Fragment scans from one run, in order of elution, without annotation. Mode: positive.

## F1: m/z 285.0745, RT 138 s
Vs [above 50% of base peak]: m/z 285.0763
S [15-50%]: m/z 103.0345
M [4-15%]: m/z 119.0911 / 125.0108 / 126.0514 / 127.0057 / 133.0818 / 143.0591 / 158.1230 / 237.1652 / 257.0898 / 269.0277 / 270.2026
W [below 4%]: m/z 168.0191

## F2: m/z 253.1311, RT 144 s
Vs [above 50% of base peak]: m/z 103.0379
S [15-50%]: m/z 89.0529 / 133.0815
M [4-15%]: m/z 45.0236 / 104.0397 / 105.0410 / 122.0810
W [below 4%]: m/z 103.9104

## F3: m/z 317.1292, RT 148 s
Vs [above 50% of base peak]: m/z 275.0401 / 315.0748
S [15-50%]: m/z 94.0529 / 100.0162 / 105.0667 / 107.0684 / 114.0398 / 122.0559 / 248.0869 / 294.1017 / 296.0999
M [4-15%]: m/z 115.0493 / 139.0677 / 160.9482

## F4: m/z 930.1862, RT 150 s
Vs [above 50% of base peak]: m/z 293.0988
S [15-50%]: m/z 274.9167 / 294.1097 / 349.0041 / 638.0675 / 639.0988 / 640.0964 / 641.0939 / 642.1392 / 815.1746
M [4-15%]: m/z 277.0502 / 646.5355 / 698.1364 / 882.3403

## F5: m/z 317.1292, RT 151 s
Vs [above 50% of base peak]: m/z 275.0462 / 294.0891 / 315.0779
S [15-50%]: m/z 94.0563 / 100.0199 / 101.0644 / 102.0347 / 114.0345 / 122.0511 / 277.0840 / 296.0768
M [4-15%]: m/z 101.0107 / 111.0378 / 155.0414

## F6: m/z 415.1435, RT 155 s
Vs [above 50% of base peak]: m/z 94.0578 / 102.0405 / 122.0615 / 126.0276 / 372.1985
S [15-50%]: m/z 100.0176 / 111.0211 / 114.0308 / 121.0819 / 127.0424 / 154.0842 / 281.1145 / 327.1311 / 373.1810

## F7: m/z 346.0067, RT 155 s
Vs [above 50% of base peak]: m/z 302.0190
S [15-50%]: m/z 97.0714 / 111.0877 / 112.0964
M [4-15%]: m/z 98.0758 / 99.0881 / 157.0048 / 230.0013 / 247.0820 / 258.0144 / 275.0465 / 284.0305 / 300.0782 / 303.0333

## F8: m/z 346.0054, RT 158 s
Vs [above 50% of base peak]: m/z 112.0950 / 302.0170
M [4-15%]: m/z 95.0554 / 97.0705 / 99.0848 / 99.9502 / 111.1040 / 128.9410 / 145.9872 / 160.0022 / 258.0306 / 259.0216 / 292.9962 / 303.0266

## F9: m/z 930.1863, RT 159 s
Vs [above 50% of base peak]: m/z 293.0939
S [15-50%]: m/z 305.0307 / 347.0297 / 349.0124 / 638.1329 / 639.1041 / 641.1415
M [4-15%]: m/z 295.1082 / 296.1086 / 374.1766 / 585.1882 / 587.1588 / 642.3351 / 702.9981

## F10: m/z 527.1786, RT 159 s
Vs [above 50% of base peak]: m/z 102.0502
S [15-50%]: m/z 114.0496 / 132.0633 / 293.0938 / 294.1025
M [4-15%]: m/z 99.0834 / 112.0931 / 235.0962 / 291.7589 / 305.0160 / 316.1632 / 321.0529 / 383.0552 / 402.9925

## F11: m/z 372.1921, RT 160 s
Vs [above 50% of base peak]: m/z 372.1920
S [15-50%]: m/z 94.0588 / 99.0193 / 100.0166 / 101.0615 / 102.0350 / 107.0756 / 121.0538 / 126.0307
M [4-15%]: m/z 108.0857 / 112.0250 / 119.0740 / 154.0860 / 327.1306

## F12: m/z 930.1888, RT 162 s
Vs [above 50% of base peak]: m/z 293.1022 / 349.0129 / 640.1003
S [15-50%]: m/z 295.1013 / 347.0139 / 581.1505 / 603.0337 / 641.1076 / 756.1827
M [4-15%]: m/z 186.9129 / 294.0920 / 639.0936 / 760.9924 / 762.2194

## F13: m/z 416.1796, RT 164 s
Vs [above 50% of base peak]: m/z 94.0588 / 102.0357 / 122.0577 / 126.0340 / 372.1916
S [15-50%]: m/z 93.0523 / 100.0168 / 101.0631 / 114.0355 / 116.0455 / 120.0781 / 121.0725 / 154.0809 / 373.1930

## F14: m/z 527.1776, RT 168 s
Vs [above 50% of base peak]: m/z 102.0486 / 293.0952
S [15-50%]: m/z 114.0553 / 132.0629 / 302.0324
M [4-15%]: m/z 103.0522 / 130.0719 / 133.0841 / 235.0741 / 261.0279 / 346.0129 / 349.0052 / 379.1212 / 396.1365

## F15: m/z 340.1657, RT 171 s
Vs [above 50% of base peak]: m/z 121.0528 / 122.0521 / 247.0601 / 275.0518 / 293.0924 / 294.0907 / 317.1444
S [15-50%]: m/z 94.0640 / 95.0545 / 102.0428 / 126.0329 / 138.0384 / 141.0479 / 151.9775

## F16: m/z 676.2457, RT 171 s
Vs [above 50% of base peak]: m/z 384.1526
S [15-50%]: m/z 385.1621
M [4-15%]: m/z 114.0344 / 293.0898 / 340.1632 / 341.1593
W [below 4%]: m/z 100.0165 / 101.0635 / 294.0939 / 386.1591

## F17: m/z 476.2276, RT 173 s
Vs [above 50% of base peak]: m/z 283.1717
M [4-15%]: m/z 94.0560 / 102.0309 / 284.1755 / 288.0861 / 292.1341 / 430.1923
W [below 4%]: m/z 99.0243 / 126.0326 / 260.1442 / 291.0905 / 412.1649

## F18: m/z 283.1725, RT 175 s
Vs [above 50% of base peak]: m/z 133.0782
S [15-50%]: m/z 90.0364 / 114.0052 / 117.0862 / 119.0750 / 144.0851 / 257.0762
M [4-15%]: m/z 91.0488 / 103.0710 / 108.0330 / 125.0102 / 134.0891 / 138.0039 / 163.0539

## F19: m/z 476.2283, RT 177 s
Vs [above 50% of base peak]: m/z 283.1753 / 288.0839 / 430.1985
S [15-50%]: m/z 94.0615 / 112.0174 / 121.0559 / 122.0594 / 126.0349 / 292.1180 / 431.2031
M [4-15%]: m/z 93.0484 / 102.0340 / 289.0816 / 412.1897

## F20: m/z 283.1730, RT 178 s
Vs [above 50% of base peak]: m/z 89.0529 / 133.0811 / 283.1707
S [15-50%]: m/z 107.0637 / 143.0579 / 195.1257 / 230.7957
M [4-15%]: m/z 89.1247 / 134.0811

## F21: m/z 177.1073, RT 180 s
Vs [above 50% of base peak]: m/z 102.0463
S [15-50%]: m/z 105.0292
M [4-15%]: m/z 103.0510 / 132.0565 / 146.0432

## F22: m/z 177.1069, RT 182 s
Vs [above 50% of base peak]: m/z 102.0508
S [15-50%]: m/z 103.0487 / 133.9989
M [4-15%]: m/z 48.2908 / 105.4878 / 107.7334

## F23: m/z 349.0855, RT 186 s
Vs [above 50% of base peak]: m/z 349.0848
W [below 4%]: m/z 98.0698 / 111.1282 / 113.0957 / 171.0410 / 258.0298 / 302.0236 / 303.0086 / 304.0160 / 305.0182 / 307.0049 / 321.0818 / 347.0125 / 347.2434

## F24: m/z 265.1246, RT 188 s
Vs [above 50% of base peak]: m/z 91.0486 / 130.0466
S [15-50%]: m/z 92.0521 / 136.0719
M [4-15%]: m/z 84.0379 / 101.0659 / 102.0489 / 103.0382 / 129.0603 / 131.0513 / 147.0738
W [below 4%]: m/z 148.1120

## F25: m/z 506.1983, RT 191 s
Vs [above 50% of base peak]: m/z 354.1152 / 506.1977
S [15-50%]: m/z 100.0155 / 102.0355 / 122.0561 / 313.1398 / 330.1645 / 355.1108
M [4-15%]: m/z 94.0620 / 114.0346 / 143.0450 / 151.0724 / 331.1684 / 362.0804

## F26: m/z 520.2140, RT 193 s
Vs [above 50% of base peak]: m/z 368.1288 / 520.2120
S [15-50%]: m/z 344.1819
M [4-15%]: m/z 143.0479 / 345.1792 / 369.1292
W [below 4%]: m/z 102.0394 / 115.0470 / 151.0758 / 282.1260 / 313.1440 / 327.1422 / 342.1721 / 504.1829

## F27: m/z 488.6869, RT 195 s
Vs [above 50% of base peak]: m/z 104.0431
S [15-50%]: m/z 102.0497
M [4-15%]: m/z 94.0566 / 99.0164 / 246.1019 / 258.0326 / 298.1466 / 299.1128 / 302.0576 / 312.1757 / 314.0918 / 315.0746 / 393.9745 / 424.0618

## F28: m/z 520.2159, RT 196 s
Vs [above 50% of base peak]: m/z 368.1317 / 520.2126
S [15-50%]: m/z 344.1818
M [4-15%]: m/z 327.1892 / 345.1845 / 369.1321
W [below 4%]: m/z 115.0578 / 143.0450 / 151.0750 / 281.1171 / 313.1383 / 370.1339 / 504.1693 / 518.2053

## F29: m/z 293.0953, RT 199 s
Vs [above 50% of base peak]: m/z 132.0634
S [15-50%]: m/z 114.0524 / 160.0617 / 293.0917
M [4-15%]: m/z 101.0409 / 102.0500 / 104.0662 / 133.0651 / 161.0613
W [below 4%]: m/z 115.0642 / 247.1028

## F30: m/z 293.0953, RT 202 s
Vs [above 50% of base peak]: m/z 132.0625
S [15-50%]: m/z 102.0495 / 114.0517 / 160.0610 / 293.0935
M [4-15%]: m/z 101.0405 / 133.0660
W [below 4%]: m/z 86.0562 / 88.0346 / 104.0620 / 110.0635 / 115.0528 / 146.0446

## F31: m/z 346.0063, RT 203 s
Vs [above 50% of base peak]: m/z 112.0969 / 302.0156
S [15-50%]: m/z 97.0678 / 98.0762 / 111.0856 / 258.0288 / 303.0213
M [4-15%]: m/z 95.0525 / 97.9641 / 99.0874 / 111.9801 / 113.0986 / 122.0668 / 344.0617

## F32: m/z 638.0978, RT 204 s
Vs [above 50% of base peak]: m/z 293.0939
S [15-50%]: m/z 294.0909
M [4-15%]: m/z 114.0513 / 132.0635 / 347.0103 / 349.0102
W [below 4%]: m/z 295.0969 / 346.0230 / 373.8956

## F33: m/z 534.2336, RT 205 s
Vs [above 50% of base peak]: m/z 341.1769
M [4-15%]: m/z 100.0160 / 102.0319 / 103.0345 / 293.0946 / 295.1685 / 323.1640 / 342.1779 / 534.2408
W [below 4%]: m/z 133.0834 / 294.0903 / 313.1897 / 343.1753 / 421.0917

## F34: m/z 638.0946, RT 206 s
Vs [above 50% of base peak]: m/z 293.0946
M [4-15%]: m/z 132.0639 / 294.0943
W [below 4%]: m/z 160.0610 / 295.0971 / 347.0176 / 374.2224 / 588.1044

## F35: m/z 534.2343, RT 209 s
Vs [above 50% of base peak]: m/z 341.1769
S [15-50%]: m/z 343.0854
M [4-15%]: m/z 102.0307 / 103.0336 / 270.0002 / 271.0099 / 295.1953 / 313.1806 / 342.1838 / 360.1763 / 534.2304
W [below 4%]: m/z 104.0384 / 156.0795 / 344.0963

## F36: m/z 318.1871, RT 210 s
Vs [above 50% of base peak]: m/z 318.1834
M [4-15%]: m/z 101.0625 / 261.1293 / 289.0538 / 316.0788
W [below 4%]: m/z 157.0786 / 316.3776

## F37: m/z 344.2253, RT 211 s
Vs [above 50% of base peak]: m/z 133.0835 / 327.1989
S [15-50%]: m/z 328.2014
M [4-15%]: m/z 89.0534 / 283.1717
W [below 4%]: m/z 134.0863 / 177.1123 / 329.1992

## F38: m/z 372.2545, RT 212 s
Vs [above 50% of base peak]: m/z 327.1990
S [15-50%]: m/z 328.1948 / 372.2557
M [4-15%]: m/z 133.0838
W [below 4%]: m/z 250.1041 / 283.1835 / 329.2025

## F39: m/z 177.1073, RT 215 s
Vs [above 50% of base peak]: m/z 102.0525
M [4-15%]: m/z 97.3499 / 102.1707 / 119.9654 / 121.9387

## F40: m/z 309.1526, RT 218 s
Vs [above 50% of base peak]: m/z 103.0357
S [15-50%]: m/z 101.0564
M [4-15%]: m/z 55.0395 / 119.1463 / 130.0430

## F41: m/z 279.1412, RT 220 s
Vs [above 50% of base peak]: m/z 121.0245 / 204.0259
S [15-50%]: m/z 93.0245 / 149.0162
M [4-15%]: m/z 148.9316

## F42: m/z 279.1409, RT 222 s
Vs [above 50% of base peak]: m/z 51.9474 / 103.0398 / 121.0247 / 123.0492 / 144.0592 / 149.0179
S [15-50%]: m/z 109.0430 / 121.1184 / 122.0350
M [4-15%]: m/z 128.0895 / 220.7541

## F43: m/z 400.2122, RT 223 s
Vs [above 50% of base peak]: m/z 103.0404 / 279.1383 / 309.1554 / 356.1576
S [15-50%]: m/z 108.0673 / 121.0463 / 122.0905 / 126.0253 / 131.0057 / 137.0310 / 298.1620 / 312.1411 / 346.0109 / 355.2706

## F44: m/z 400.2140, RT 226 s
Vs [above 50% of base peak]: m/z 279.1483 / 355.1550 / 356.1572
S [15-50%]: m/z 92.0376 / 100.0237 / 102.0283 / 110.0567 / 126.0910 / 131.0618 / 280.1876 / 294.1327 / 309.1621 / 323.2071 / 346.0181

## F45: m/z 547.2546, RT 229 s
Vs [above 50% of base peak]: m/z 371.2251
S [15-50%]: m/z 372.2248
M [4-15%]: m/z 133.0768 / 283.1707 / 327.2002 / 373.2364
W [below 4%]: m/z 315.0636

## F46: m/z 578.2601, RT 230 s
Vs [above 50% of base peak]: m/z 385.2005
S [15-50%]: m/z 103.0345 / 293.0943 / 386.2041 / 578.2574
M [4-15%]: m/z 102.0469 / 285.1706 / 339.1996 / 367.1838
W [below 4%]: m/z 384.9407 / 387.2129 / 402.1967 / 403.1809

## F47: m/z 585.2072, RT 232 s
Vs [above 50% of base peak]: m/z 407.1829 / 583.2153
S [15-50%]: m/z 293.0938 / 302.0112 / 349.1876 / 409.1826
M [4-15%]: m/z 109.0690 / 120.0491 / 283.1130 / 303.0932 / 324.7079 / 331.9652 / 408.1927 / 565.2918

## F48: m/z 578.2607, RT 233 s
Vs [above 50% of base peak]: m/z 385.2007
S [15-50%]: m/z 386.2076 / 578.2591
M [4-15%]: m/z 103.0343 / 293.0973 / 339.1952
W [below 4%]: m/z 102.0484 / 133.0827 / 279.1407 / 297.1495 / 367.1922

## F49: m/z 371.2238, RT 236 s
Vs [above 50% of base peak]: m/z 103.0351
S [15-50%]: m/z 133.0818 / 279.1419 / 309.1516 / 371.2244
M [4-15%]: m/z 310.1629 / 327.2026 / 355.1627
W [below 4%]: m/z 89.0557 / 131.0735 / 163.1008 / 280.1449 / 283.1707

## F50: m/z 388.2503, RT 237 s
Vs [above 50% of base peak]: m/z 133.0833 / 371.2237
S [15-50%]: m/z 372.2291
M [4-15%]: m/z 283.1754 / 327.1989
W [below 4%]: m/z 89.0544 / 134.0867 / 177.1151 / 328.2059 / 373.2282

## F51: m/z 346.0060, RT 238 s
Vs [above 50% of base peak]: m/z 97.0700 / 112.0984 / 302.0215 / 303.0131
S [15-50%]: m/z 111.0883 / 145.9796 / 156.9797 / 258.0186 / 300.0363 / 318.0788 / 327.1861 / 328.1899 / 346.0076
M [4-15%]: m/z 52.9423

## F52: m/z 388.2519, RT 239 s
Vs [above 50% of base peak]: m/z 133.0832 / 371.2244
S [15-50%]: m/z 372.2272
M [4-15%]: m/z 89.0542 / 134.0868 / 177.1113 / 283.1735 / 327.1990
W [below 4%]: m/z 131.0659 / 373.2305

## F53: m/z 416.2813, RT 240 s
Vs [above 50% of base peak]: m/z 371.2231
S [15-50%]: m/z 416.2842
M [4-15%]: m/z 133.0813 / 283.1765 / 327.1960 / 372.2307 / 373.2250
W [below 4%]: m/z 309.1851

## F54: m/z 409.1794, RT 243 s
Vs [above 50% of base peak]: m/z 407.1828 / 409.1801
W [below 4%]: m/z 349.1813

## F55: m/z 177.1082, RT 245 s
Vs [above 50% of base peak]: m/z 102.0515
S [15-50%]: m/z 103.0570 / 106.0648 / 111.9670 / 132.0365 / 133.0333

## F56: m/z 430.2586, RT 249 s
Vs [above 50% of base peak]: m/z 103.0337 / 385.1978 / 430.2627
S [15-50%]: m/z 341.1556 / 386.2048
M [4-15%]: m/z 100.0179 / 120.9551 / 133.0824 / 177.1000 / 287.0598 / 309.1797 / 371.2401 / 387.1949 / 408.7240

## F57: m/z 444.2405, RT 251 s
Vs [above 50% of base peak]: m/z 103.0400 / 444.2412
S [15-50%]: m/z 323.1653 / 353.1806 / 399.1872
M [4-15%]: m/z 95.0182 / 113.1185 / 147.0618 / 225.1302 / 253.9456 / 280.1542 / 354.1662 / 378.1758 / 400.1875

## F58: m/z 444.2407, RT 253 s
Vs [above 50% of base peak]: m/z 103.0346 / 353.1776 / 399.1772 / 444.2444
S [15-50%]: m/z 279.1387
M [4-15%]: m/z 87.0392 / 112.0910 / 120.0721 / 277.1154 / 289.0114 / 295.1792 / 323.1702 / 324.1678 / 354.1692

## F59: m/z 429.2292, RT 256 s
Vs [above 50% of base peak]: m/z 103.0323 / 283.1793
S [15-50%]: m/z 111.0614 / 122.0905 / 125.0293 / 279.1396 / 294.1353 / 303.1164 / 313.9504 / 324.1630 / 340.2004 / 377.1345 / 385.2042 / 427.1353

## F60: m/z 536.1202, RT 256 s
Vs [above 50% of base peak]: m/z 536.1224
S [15-50%]: m/z 315.0640 / 342.0750 / 343.0669 / 344.0703 / 360.0917
M [4-15%]: m/z 123.0197 / 297.0546 / 298.0627 / 317.0559 / 325.0521 / 345.0603 / 362.0818 / 519.0889

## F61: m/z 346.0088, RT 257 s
Vs [above 50% of base peak]: m/z 112.0965 / 302.0193
S [15-50%]: m/z 97.0714 / 99.0823 / 258.0273
M [4-15%]: m/z 96.0641 / 102.0501 / 111.0857 / 116.9829 / 283.1689 / 300.0062 / 300.1311 / 309.1194 / 321.0755

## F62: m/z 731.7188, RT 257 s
Vs [above 50% of base peak]: m/z 100.0731
S [15-50%]: m/z 118.0785 / 141.1301 / 144.0961 / 286.0676 / 293.0947 / 329.0712 / 534.0524
M [4-15%]: m/z 101.0798 / 127.0709 / 306.1622 / 343.0977 / 469.0399 / 471.0335

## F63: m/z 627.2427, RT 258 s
Vs [above 50% of base peak]: m/z 451.2109 / 627.2455
S [15-50%]: m/z 393.2032
M [4-15%]: m/z 394.2074 / 431.2337 / 452.2167 / 453.2054 / 624.3001
W [below 4%]: m/z 325.2106 / 346.0019 / 388.9727 / 429.2297 / 430.2290 / 432.2396

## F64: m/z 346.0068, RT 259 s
Vs [above 50% of base peak]: m/z 112.0971 / 302.0171
S [15-50%]: m/z 111.0869 / 258.0380 / 303.0261
M [4-15%]: m/z 97.0688 / 98.0749 / 99.0892 / 99.9428 / 115.9747 / 133.0831 / 160.0263 / 259.0293 / 346.0085

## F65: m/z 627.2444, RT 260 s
Vs [above 50% of base peak]: m/z 627.2419
S [15-50%]: m/z 393.2032 / 451.2120
M [4-15%]: m/z 394.2119 / 431.2389 / 432.2423 / 452.2093 / 453.2080
W [below 4%]: m/z 102.0471 / 118.0291 / 302.0200 / 346.0003 / 413.2328 / 430.2336

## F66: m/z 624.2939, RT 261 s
Vs [above 50% of base peak]: m/z 429.2279
S [15-50%]: m/z 430.2309 / 622.2868
M [4-15%]: m/z 103.0347 / 383.2253 / 393.2056 / 411.2215 / 431.2193 / 451.2112
W [below 4%]: m/z 323.1625 / 385.1980

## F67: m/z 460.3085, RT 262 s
Vs [above 50% of base peak]: m/z 415.2504 / 460.3043
S [15-50%]: m/z 346.0061
M [4-15%]: m/z 133.0764 / 371.2220 / 416.2635
W [below 4%]: m/z 89.9358 / 136.0641 / 207.9599 / 265.1422 / 294.8856 / 313.9339 / 344.0065 / 417.2447

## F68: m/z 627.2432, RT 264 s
Vs [above 50% of base peak]: m/z 451.2142 / 627.2445
S [15-50%]: m/z 147.0835 / 302.0298 / 303.0138 / 393.2488 / 453.2053 / 624.2973
M [4-15%]: m/z 318.9453 / 330.9362 / 375.1672 / 434.1621 / 465.1574 / 555.9432

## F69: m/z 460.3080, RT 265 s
Vs [above 50% of base peak]: m/z 415.2521
S [15-50%]: m/z 460.3079
M [4-15%]: m/z 133.0821 / 327.1975 / 371.2230 / 416.2582
W [below 4%]: m/z 283.1731 / 309.1837 / 346.0021 / 372.2270 / 397.2420 / 417.2677

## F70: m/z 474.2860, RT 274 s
Vs [above 50% of base peak]: m/z 429.2336 / 474.2838
S [15-50%]: m/z 103.0329 / 383.2208
M [4-15%]: m/z 147.0600 / 279.1478 / 297.1561 / 313.1990 / 323.1736 / 342.0029 / 385.1933 / 411.2035 / 411.3278 / 430.2385

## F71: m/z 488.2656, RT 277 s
Vs [above 50% of base peak]: m/z 488.2684
S [15-50%]: m/z 103.0353 / 397.1991 / 443.2095
M [4-15%]: m/z 279.1446 / 297.1484 / 323.1695 / 339.2038 / 341.1780 / 367.1955 / 385.2045 / 398.2063 / 444.2018 / 445.2188

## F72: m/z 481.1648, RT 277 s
Vs [above 50% of base peak]: m/z 481.1644
W [below 4%]: m/z 423.1605

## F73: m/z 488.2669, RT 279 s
Vs [above 50% of base peak]: m/z 103.0369 / 488.2649
S [15-50%]: m/z 341.1762 / 397.2037 / 443.2157
M [4-15%]: m/z 133.0845 / 147.0730 / 279.1311 / 323.1588 / 339.1921 / 342.1918 / 367.2027 / 396.9438 / 444.1992

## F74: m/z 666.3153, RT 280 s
Vs [above 50% of base peak]: m/z 473.2530 / 666.3163
S [15-50%]: m/z 474.2631
M [4-15%]: m/z 103.0355 / 367.1987 / 427.2424
W [below 4%]: m/z 104.0330 / 341.2009 / 353.2074 / 385.2047 / 411.2177 / 429.2391 / 455.2400 / 475.2637

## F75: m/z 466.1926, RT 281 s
Vs [above 50% of base peak]: m/z 466.1932
S [15-50%]: m/z 407.1856
M [4-15%]: m/z 349.1956
W [below 4%]: m/z 408.1917

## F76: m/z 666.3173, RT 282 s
Vs [above 50% of base peak]: m/z 473.2558 / 666.3198
S [15-50%]: m/z 474.2578
M [4-15%]: m/z 103.0399
W [below 4%]: m/z 323.1626 / 329.1566 / 346.0042 / 353.2160 / 367.1886 / 437.2547 / 455.2628

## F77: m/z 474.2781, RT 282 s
Vs [above 50% of base peak]: m/z 103.0392 / 429.2265 / 459.2766 / 474.2775
S [15-50%]: m/z 87.0439 / 105.0796 / 280.0777 / 283.1652 / 297.1918 / 339.2113 / 367.8733 / 383.2354 / 384.1478 / 397.1999

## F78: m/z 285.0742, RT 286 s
Vs [above 50% of base peak]: m/z 91.0423 / 104.0559 / 105.0587 / 110.0026 / 117.0494 / 125.0112 / 146.0645 / 252.9512 / 256.0652 / 257.0837 / 259.0852
S [15-50%]: m/z 113.9356 / 143.0685 / 154.0424

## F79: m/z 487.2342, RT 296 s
Vs [above 50% of base peak]: m/z 103.0357
S [15-50%]: m/z 133.0835 / 473.2563
M [4-15%]: m/z 147.0648 / 427.2503
W [below 4%]: m/z 131.0677 / 279.1439 / 323.1681 / 367.1917 / 415.2510 / 429.2303

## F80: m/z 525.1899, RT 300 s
Vs [above 50% of base peak]: m/z 525.1905
W [below 4%]: m/z 523.1448

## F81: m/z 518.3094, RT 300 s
Vs [above 50% of base peak]: m/z 344.1446
S [15-50%]: m/z 299.1221 / 518.3018
M [4-15%]: m/z 268.1148 / 269.1028 / 327.1208 / 342.1267 / 345.1587 / 473.2507 / 474.2519
W [below 4%]: m/z 300.1355 / 324.0636 / 383.2061 / 427.2584

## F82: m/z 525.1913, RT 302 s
Vs [above 50% of base peak]: m/z 525.1913
W [below 4%]: m/z 429.2228 / 523.1051

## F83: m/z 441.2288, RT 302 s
Vs [above 50% of base peak]: m/z 103.0305
S [15-50%]: m/z 285.1245 / 297.1561 / 379.1854
M [4-15%]: m/z 268.0183 / 279.0133 / 279.1309 / 302.0280 / 312.9787 / 344.0828 / 346.0002 / 346.1114 / 358.0365 / 405.2328

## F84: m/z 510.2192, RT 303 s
Vs [above 50% of base peak]: m/z 510.2180
S [15-50%]: m/z 451.2141
M [4-15%]: m/z 393.2067
W [below 4%]: m/z 103.0338 / 452.2141

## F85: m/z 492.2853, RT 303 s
Vs [above 50% of base peak]: m/z 103.0357 / 473.2550
S [15-50%]: m/z 133.0829 / 474.2555
M [4-15%]: m/z 104.0368 / 131.0690 / 279.1414 / 323.1635 / 385.2048 / 415.2497 / 427.2482 / 455.2384 / 475.2654 / 490.2875

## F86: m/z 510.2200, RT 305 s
Vs [above 50% of base peak]: m/z 510.2218
M [4-15%]: m/z 393.2064 / 451.2086
W [below 4%]: m/z 106.0618 / 273.0660 / 344.9758 / 394.2069 / 417.2104 / 506.4436

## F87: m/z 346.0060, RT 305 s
Vs [above 50% of base peak]: m/z 97.0708 / 111.0842 / 112.0945 / 258.0229 / 302.0209
S [15-50%]: m/z 91.0517 / 95.0622 / 99.0913 / 105.0604 / 115.9795 / 141.0032 / 284.1289 / 303.0149 / 344.1853

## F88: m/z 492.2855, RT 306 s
Vs [above 50% of base peak]: m/z 103.0363 / 473.2552
S [15-50%]: m/z 474.2621 / 490.2857
M [4-15%]: m/z 87.0439 / 104.0379 / 131.0693 / 133.0848 / 279.1450 / 297.1627 / 371.2361 / 427.2459 / 429.2196 / 475.2621

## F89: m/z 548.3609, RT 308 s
Vs [above 50% of base peak]: m/z 503.3037 / 548.3606
S [15-50%]: m/z 504.3062
M [4-15%]: m/z 133.0848 / 415.2525 / 459.2772
W [below 4%]: m/z 283.1752 / 309.1913 / 327.1990 / 353.2188 / 371.2208 / 397.2406 / 505.3073

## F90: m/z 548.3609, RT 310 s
Vs [above 50% of base peak]: m/z 503.3023 / 548.3615
S [15-50%]: m/z 504.3099
M [4-15%]: m/z 133.0827 / 283.1732 / 309.1884 / 371.2224 / 415.2457 / 459.2778
W [below 4%]: m/z 327.1992 / 353.2116 / 460.2749 / 505.3018 / 506.3079

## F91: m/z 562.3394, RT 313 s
Vs [above 50% of base peak]: m/z 562.3388
S [15-50%]: m/z 517.2792
M [4-15%]: m/z 103.0359 / 133.0825 / 323.1628 / 503.3006 / 518.2854
W [below 4%]: m/z 283.1720 / 353.2349 / 367.1912 / 385.1981 / 411.2039 / 471.2698 / 473.2699

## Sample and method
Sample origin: Homo sapiens
Acquired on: micrOTOF-Q II
Material: blood
Extract: acetonitrile-methanol (1:1)
Method: reverse phase C18, ESI positive, micrOTOF-Q II
Clinical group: COVID-19 (SARS-CoV-2), hospitalized
Data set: Randomized clinical trial for the treatment of moderate to severe cases of the disease caused by the new coronavirus-2019 with chloroquine and placebo versus chloroquine and colchicine
Keywords: SARS-CoV-2, Covid-19, chloroquine, colchicine, CoronaMassKB
MassIVE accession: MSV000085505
